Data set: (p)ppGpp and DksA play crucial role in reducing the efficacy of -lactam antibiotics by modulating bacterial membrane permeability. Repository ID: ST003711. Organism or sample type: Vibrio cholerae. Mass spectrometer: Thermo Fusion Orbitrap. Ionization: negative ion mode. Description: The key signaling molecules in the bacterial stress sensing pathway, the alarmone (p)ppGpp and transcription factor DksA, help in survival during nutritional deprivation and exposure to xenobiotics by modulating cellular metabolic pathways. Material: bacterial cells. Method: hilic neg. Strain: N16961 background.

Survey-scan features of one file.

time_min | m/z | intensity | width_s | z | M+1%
6.23 | 220.9710 | 5.6e3 | 7 | - | -
6.26 | 332.9552 | 4.6e4 | 11 | - | -
6.26 | 557.0083 | 3.8e4 | 9 | - | -
6.26 | 560.0791 | 3.6e4 | 9 | - | -
6.26 | 526.9977 | 2.5e4 | 9 | - | -
6.26 | 358.0546 | 2.5e4 | 11 | - | -
6.26 | 164.0386 | 2.4e4 | 11 | - | -
6.26 | 342.9839 | 1.6e4 | 16 | - | -
6.26 | 341.0256 | 1.6e4 | 14 | - | -
6.26 | 334.9524 | 1.5e4 | 9 | - | -
6.26 | 136.9644 | 1.5e4 | 23 | - | -
6.26 | 692.9412 | 1.2e4 | 7 | - | -
6.26 | 624.9750 | 1.1e4 | 7 | - | -
6.26 | 328.9373 | 1.1e4 | 18 | - | -
6.26 | 169.8767 | 9.8e3 | 11 | - | -
6.26 | 267.0737 | 8.7e3 | 51 | - | -
6.26 | 281.0045 | 8.2e3 | 14 | - | -
6.26 | 371.0920 | 7.8e3 | 9 | - | -
6.26 | 604.0704 | 7.3e3 | 7 | - | -
6.26 | 229.0830 | 6.6e3 | 12 | - | -
6.29 | 398.0261 | 4.5e4 | 19 | - | -
6.29 | 88.9879 | 3.0e4 | 27 | - | -
6.29 | 296.9785 | 2.8e4 | 12 | - | -
6.29 | 654.9857 | 2.2e4 | 11 | - | -
6.29 | 310.9577 | 2.1e4 | 14 | - | -
6.29 | 393.0442 | 2.1e4 | 14 | - | -
6.29 | 127.0512 | 1.8e4 | 11 | - | -
6.29 | 468.8879 | 1.4e4 | 11 | - | -
6.29 | 354.9839 | 1.3e4 | 16 | - | -
6.29 | 214.0116 | 1.2e4 | 12 | - | -
6.29 | 462.9219 | 9.7e3 | 16 | - | -
6.29 | 380.0156 | 8.0e3 | 27 | - | -
6.29 | 500.8776 | 8.0e3 | 14 | - | -
6.29 | 198.0173 | 6.7e3 | 21 | - | -
6.29 | 404.1049 | 6.7e3 | 12 | - | -
6.29 | 141.9236 | 6.2e3 | 39 | - | -
6.29 | 278.9679 | 6.1e3 | 7 | - | -
6.29 | 385.0656 | 5.6e3 | 11 | - | -
6.32 | 601.1392 | 3.8e4 | 11 | - | -
6.32 | 364.9448 | 2.6e4 | 21 | - | -
6.32 | 549.0631 | 2.0e4 | 12 | - | -
6.32 | 243.0390 | 1.9e4 | 9 | - | -
6.32 | 358.9478 | 1.8e4 | 12 | - | -
6.32 | 294.9628 | 1.8e4 | 11 | - | -
6.32 | 378.9815 | 1.8e4 | 18 | - | -
6.32 | 497.0916 | 1.6e4 | 14 | - | -
6.32 | 254.9004 | 1.6e4 | 14 | - | -
6.32 | 228.0280 | 1.4e4 | 23 | - | -
6.32 | 424.9662 | 1.2e4 | 11 | - | -
6.32 | 444.0681 | 1.0e4 | 9 | - | -
6.32 | 554.3070 | 9.8e3 | 11 | - | -
6.32 | 790.9181 | 8.9e3 | 11 | - | -
6.32 | 319.0437 | 8.7e3 | 14 | - | -
6.32 | 143.0349 | 8.6e3 | 27 | - | -
6.32 | 426.0576 | 8.4e3 | 9 | - | -
6.32 | 238.9056 | 7.3e3 | 9 | - | -
6.32 | 259.0734 | 6.5e3 | 12 | - | -
6.32 | 445.0158 | 6.4e3 | 11 | - | -
6.35 | 454.9765 | 5.8e4 | 9 | - | -
6.35 | 611.1450 | 5.6e4 | 9 | 1 | 21
6.35 | 590.9095 | 5.4e4 | 11 | - | -
6.35 | 387.0101 | 5.1e4 | 11 | - | -
6.35 | 537.0630 | 4.5e4 | 7 | - | -
6.35 | 236.9572 | 4.3e4 | 11 | - | -
6.35 | 252.9522 | 4.2e4 | 9 | - | -
6.35 | 556.1651 | 3.7e4 | 9 | - | -
6.35 | 362.0509 | 3.6e4 | 18 | - | -
6.35 | 179.0560 | 3.1e4 | 11 | - | -
6.35 | 628.8653 | 2.8e4 | 16 | - | -
6.35 | 339.9924 | 2.4e4 | 20 | - | -
6.35 | 113.0355 | 2.1e4 | 12 | - | -
6.35 | 221.0667 | 2.0e4 | 12 | - | -
6.35 | 726.8426 | 1.9e4 | 12 | - | -
6.35 | 752.9620 | 1.4e4 | 12 | - | -
6.35 | 266.0705 | 1.3e4 | 11 | - | -
6.35 | 229.0230 | 1.1e4 | 7 | - | -
6.35 | 514.9144 | 1.1e4 | 18 | - | -
6.35 | 764.7985 | 1.1e4 | 14 | - | -
6.35 | 612.8914 | 1.1e4 | 12 | - | -
6.35 | 574.9355 | 1.0e4 | 7 | - | -
6.35 | 281.0880 | 8.7e3 | 7 | - | -
6.35 | 187.1088 | 8.4e3 | 9 | - | -
6.35 | 862.7750 | 6.5e3 | 11 | - | -
6.35 | 275.0176 | 5.9e3 | 11 | - | -
6.35 | 748.8241 | 5.9e3 | 12 | - | -
6.35 | 191.1078 | 5.7e3 | 53 | - | -
6.38 | 545.9356 | 3.4e4 | 11 | - | -
6.38 | 507.9795 | 2.8e4 | 7 | - | -
6.38 | 410.0027 | 2.6e4 | 9 | - | -
6.38 | 512.0344 | 2.5e4 | 11 | - | -
6.38 | 610.0114 | 2.5e4 | 11 | - | -
6.38 | 643.9128 | 2.2e4 | 9 | - | -
6.38 | 707.9883 | 2.1e4 | 7 | - | -
6.38 | 98.9737 | 2.1e4 | 16 | - | -
6.38 | 670.0326 | 1.9e4 | 7 | - | -
6.38 | 572.0555 | 1.8e4 | 7 | - | -
6.38 | 140.0117 | 1.7e4 | 7 | - | -
6.38 | 805.9656 | 1.6e4 | 7 | - | -
6.38 | 215.0458 | 1.6e4 | 7 | - | -
6.38 | 565.0375 | 1.5e4 | 7 | - | -
6.38 | 476.9584 | 1.4e4 | 14 | - | -
6.38 | 779.8454 | 1.4e4 | 9 | - | -
6.38 | 843.9212 | 1.2e4 | 7 | - | -
6.38 | 688.8867 | 1.2e4 | 9 | - | -
6.38 | 647.9675 | 9.7e3 | 9 | - | -
6.38 | 196.9507 | 9.6e3 | 12 | - | -
6.38 | 116.9828 | 8.4e3 | 21 | - | -
6.38 | 258.1826 | 8.4e3 | 14 | - | -
6.38 | 230.9913 | 8.2e3 | 7 | - | -
6.38 | 212.9806 | 8.1e3 | 20 | - | -
6.38 | 384.0468 | 7.2e3 | 7 | - | -
6.41 | 429.1047 | 3.5e4 | 9 | - | -
6.41 | 485.9144 | 2.8e4 | 11 | - | -
6.41 | 174.0883 | 2.5e4 | 11 | - | -
6.41 | 287.9814 | 2.3e4 | 9 | - | -
6.41 | 174.9469 | 2.2e4 | 18 | - | -
6.41 | 334.0076 | 1.8e4 | 9 | - | -
6.41 | 167.8775 | 1.7e4 | 64 | - | -
6.41 | 296.0519 | 1.7e4 | 9 | - | -
6.41 | 681.8684 | 1.4e4 | 11 | - | -
6.41 | 431.9847 | 1.4e4 | 9 | - | -
6.41 | 131.0825 | 1.2e4 | 9 | - | -
6.41 | 152.9957 | 1.1e4 | 9 | - | -
6.41 | 745.9446 | 1.1e4 | 9 | - | -
6.41 | 214.0124 | 9.4e3 | 7 | - | -
6.41 | 298.0100 | 7.8e3 | 7 | - | -
6.44 | 289.1156 | 2.7e4 | 12 | - | -
6.44 | 258.0386 | 2.6e4 | 18 | - | -
6.44 | 583.8916 | 2.6e4 | 11 | - | -
6.44 | 558.1822 | 2.0e4 | 11 | - | -
6.44 | 498.1611 | 1.6e4 | 7 | - | -
6.44 | 198.9179 | 1.2e4 | 16 | - | -
6.44 | 423.9142 | 1.1e4 | 9 | - | -
6.44 | 469.9405 | 1.0e4 | 9 | - | -
6.44 | 719.8244 | 9.0e3 | 11 | - | -
6.44 | 432.9113 | 8.1e3 | 20 | - | -
6.44 | 567.9174 | 7.9e3 | 7 | - | -
6.44 | 349.0543 | 7.4e3 | 11 | - | -
6.44 | 246.9502 | 7.2e3 | 23 | - | -
6.44 | 596.1379 | 6.4e3 | 9 | - | -
6.44 | 135.0309 | 6.1e3 | 14 | - | -
6.44 | 241.1810 | 5.9e3 | 43 | - | -
6.44 | 234.1582 | 5.8e3 | 57 | - | -
6.44 | 703.8500 | 5.4e3 | 7 | - | -
6.46 | 428.8565 | 4.7e4 | 23 | - | -
6.46 | 214.8918 | 3.2e4 | 20 | - | -
6.46 | 425.0809 | 3.1e4 | 14 | 1 | 20
6.46 | 530.8883 | 2.8e4 | 20 | - | -
6.46 | 564.7894 | 2.4e4 | 14 | - | -
6.46 | 602.7452 | 1.9e4 | 14 | - | -
6.46 | 416.1079 | 1.6e4 | 9 | - | -
6.46 | 700.7222 | 1.3e4 | 12 | - | -
6.46 | 662.7665 | 1.2e4 | 16 | - | -
6.46 | 487.1449 | 1.1e4 | 11 | - | -
6.46 | 666.8214 | 1.0e4 | 18 | - | -
6.46 | 234.9006 | 9.9e3 | 18 | - | -
6.46 | 738.6784 | 9.7e3 | 9 | - | -
6.46 | 196.9447 | 9.5e3 | 32 | - | -
6.46 | 252.0393 | 7.0e3 | 23 | - | -
6.46 | 650.8471 | 7.0e3 | 12 | - | -
6.46 | 137.8918 | 4.9e3 | 41 | - | -
6.46 | 281.9790 | 4.8e3 | 18 | - | -
6.49 | 466.8123 | 4.6e4 | 16 | - | -
6.49 | 178.9726 | 4.4e4 | 34 | - | -
6.49 | 108.9018 | 3.9e4 | 7 | - | -
6.49 | 504.7683 | 3.3e4 | 14 | - | -
6.49 | 314.9057 | 3.2e4 | 32 | - | -
6.49 | 352.8616 | 2.7e4 | 27 | - | -
6.49 | 180.9309 | 2.1e4 | 25 | - | -
6.49 | 216.9285 | 2.1e4 | 21 | - | -
6.49 | 450.8385 | 2.0e4 | 16 | - | -
6.49 | 488.7943 | 1.9e4 | 14 | - | -
6.49 | 406.7912 | 1.5e4 | 11 | - | -
6.49 | 624.7277 | 1.2e4 | 11 | - | -
6.49 | 220.9710 | 1.2e4 | 35 | - | -
6.49 | 312.8690 | 1.1e4 | 23 | - | -
6.49 | 722.7045 | 1.0e4 | 9 | - | -
6.49 | 350.8249 | 9.9e3 | 18 | - | -
6.49 | 776.6339 | 8.4e3 | 11 | - | -
6.49 | 548.8156 | 8.2e3 | 32 | - | -
6.49 | 474.9219 | 7.8e3 | 28 | - | -
6.49 | 454.0637 | 7.4e3 | 7 | - | -
6.49 | 435.2696 | 6.4e3 | 48 | - | -
6.49 | 87.0450 | 5.9e3 | 57 | - | -
6.49 | 662.6830 | 5.7e3 | 9 | - | -
6.49 | 166.0226 | 5.7e3 | 9 | - | -
6.49 | 642.6999 | 5.3e3 | 12 | - | -
6.49 | 108.0214 | 5.1e3 | 37 | - | -
6.52 | 172.8990 | 2.5e4 | 27 | - | -
6.52 | 178.0720 | 2.5e4 | 9 | - | -
6.52 | 640.7018 | 1.7e4 | 11 | - | -
6.52 | 426.7940 | 1.7e4 | 23 | 3 | 63
6.52 | 444.7656 | 1.5e4 | 30 | - | -
6.52 | 356.0868 | 1.3e4 | 9 | - | -
6.52 | 268.8794 | 1.2e4 | 28 | - | -
6.52 | 586.7714 | 1.1e4 | 12 | - | -
6.52 | 542.7243 | 9.9e3 | 14 | - | -
6.52 | 714.6338 | 9.2e3 | 7 | - | -
6.52 | 580.6985 | 9.0e3 | 11 | - | -
6.52 | 199.1340 | 8.8e3 | 160 | - | -
